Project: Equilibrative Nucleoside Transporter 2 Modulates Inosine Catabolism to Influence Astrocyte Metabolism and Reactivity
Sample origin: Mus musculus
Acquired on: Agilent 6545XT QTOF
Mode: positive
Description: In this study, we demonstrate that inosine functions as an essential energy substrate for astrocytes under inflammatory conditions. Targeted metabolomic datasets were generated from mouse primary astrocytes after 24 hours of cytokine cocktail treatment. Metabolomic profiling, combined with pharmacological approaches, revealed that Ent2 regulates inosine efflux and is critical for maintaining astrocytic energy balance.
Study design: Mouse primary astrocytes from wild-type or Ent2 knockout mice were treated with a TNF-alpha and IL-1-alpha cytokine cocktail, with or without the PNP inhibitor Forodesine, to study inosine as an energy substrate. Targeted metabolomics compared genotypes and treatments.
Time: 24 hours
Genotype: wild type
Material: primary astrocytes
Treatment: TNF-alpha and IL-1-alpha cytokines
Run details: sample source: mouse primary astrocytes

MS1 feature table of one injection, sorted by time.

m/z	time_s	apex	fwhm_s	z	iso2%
138.127	709	2.4e2	4	-	-
114.092	711	2.6e2	6	-	-
94.065	712	3.3e2	5	-	-
157.169	713	3.6e2	19	-	-
244.932	713	3.1e2	11	-	-
237.194	714	4.3e2	28	-	-
74.096	715	4.2e2	18	-	-
83.050	715	3.9e2	3	-	-
112.076	715	3.4e2	3	-	-
111.080	715	6.3e2	7	-	-
123.117	715	4.6e2	119	-	-
758.220	716	6.7e2	22	-	-
170.117	716	3.3e2	9	-	-
245.196	716	3.8e2	12	-	-
203.222	717	3.7e2	4	-	-
759.220	717	4.5e2	26	-	-
760.218	718	3.8e2	17	-	-
124.076	718	4.2e2	9	-	-
125.096	719	3.3e2	3	-	-
155.107	720	3.1e2	4	-	-
169.133	720	2.8e2	9	-	-
112.076	720	3.6e2	2	-	-
128.070	721	4.4e2	24	-	-
108.080	721	3.5e2	5	-	-
179.106	721	2.6e2	7	-	-
111.044	721	4.1e2	13	-	-
124.085	722	3.6e2	13	-	-
141.091	722	3.0e2	4	-	-
123.055	722	2.6e2	3	-	-
211.134	722	3.5e2	5	-	-
98.975	723	3.1e2	10	-	-
111.080	723	6.1e2	4	-	-
110.096	723	3.4e2	23	-	-
137.097	724	5.3e2	27	-	-
125.096	725	3.5e2	4	-	-
195.123	725	3.8e2	10	-	-
138.127	725	2.5e2	3	-	-
170.118	726	2.7e2	3	-	-
141.091	726	3.5e2	3	-	-
159.168	726	3.2e2	4	-	-
438.100	726	3.0e2	13	-	-
180.102	727	2.8e2	8	-	-
436.112	728	5.5e2	104	-	-
250.891	728	3.3e2	8	-	-
382.876	728	2.9e2	6	-	-
95.060	728	2.8e2	3	-	-
135.081	729	3.4e2	5	-	-
136.062	730	3.6e2	12	-	-
117.110	730	3.2e2	8	-	-
108.080	730	3.1e2	7	-	-
113.045	730	2.4e2	2	-	-
195.123	731	3.7e2	4	-	-
111.044	731	3.5e2	6	-	-
152.107	732	2.6e2	4	-	-
128.070	732	3.9e2	16	-	-
320.873	733	4.0e2	93	-	-
422.331	733	2.8e2	4	-	-
211.133	734	3.2e2	6	-	-
84.045	734	3.2e2	3	-	-
179.106	734	2.8e2	7	-	-
115.076	735	5.9e2	78	-	-
124.086	735	4.2e2	11	-	-
170.118	735	3.4e2	18	-	-
193.122	735	2.5e2	8	-	-
157.169	736	3.3e2	12	-	-
114.092	736	2.8e2	4	-	-
123.055	736	3.2e2	12	-	-
118.122	736	3.0e2	9	-	-
169.133	737	3.4e2	12	-	-
111.044	737	2.9e2	4	-	-
98.975	738	3.3e2	7	-	-
114.092	741	3.6e2	7	-	-
111.055	742	3.0e2	8	-	-
139.051	742	7.7e2	126	-	-
111.080	742	6.4e2	6	-	-
124.076	743	5.7e2	24	-	-
153.091	743	5.3e2	28	-	-
99.044	743	6.0e2	138	-	-
138.127	743	3.2e2	13	-	-
181.124	743	3.1e2	2	-	-
393.286	744	4.5e2	123	-	-
255.196	744	2.6e2	4	-	-
109.064	744	5.3e2	12	-	-
111.044	744	3.9e2	21	-	-
94.065	744	3.6e2	6	-	-
123.055	744	2.7e2	3	-	-
125.096	745	3.6e2	4	-	-
110.060	745	3.4e2	2	-	-
239.127	745	3.2e2	6	-	-
85.085	745	2.8e2	2	-	-
95.086	746	8.5e2	153	-	-
85.065	746	4.9e2	71	-	-
465.332	746	2.9e2	8	-	-
139.075	746	6.9e2	130	-	-
108.080	746	3.2e2	6	-	-
98.975	746	3.2e2	6	-	-
179.106	746	3.2e2	5	-	-
102.091	746	3.1e2	4	-	-
149.096	746	3.0e2	6	-	-
185.118	746	2.8e2	4	-	-
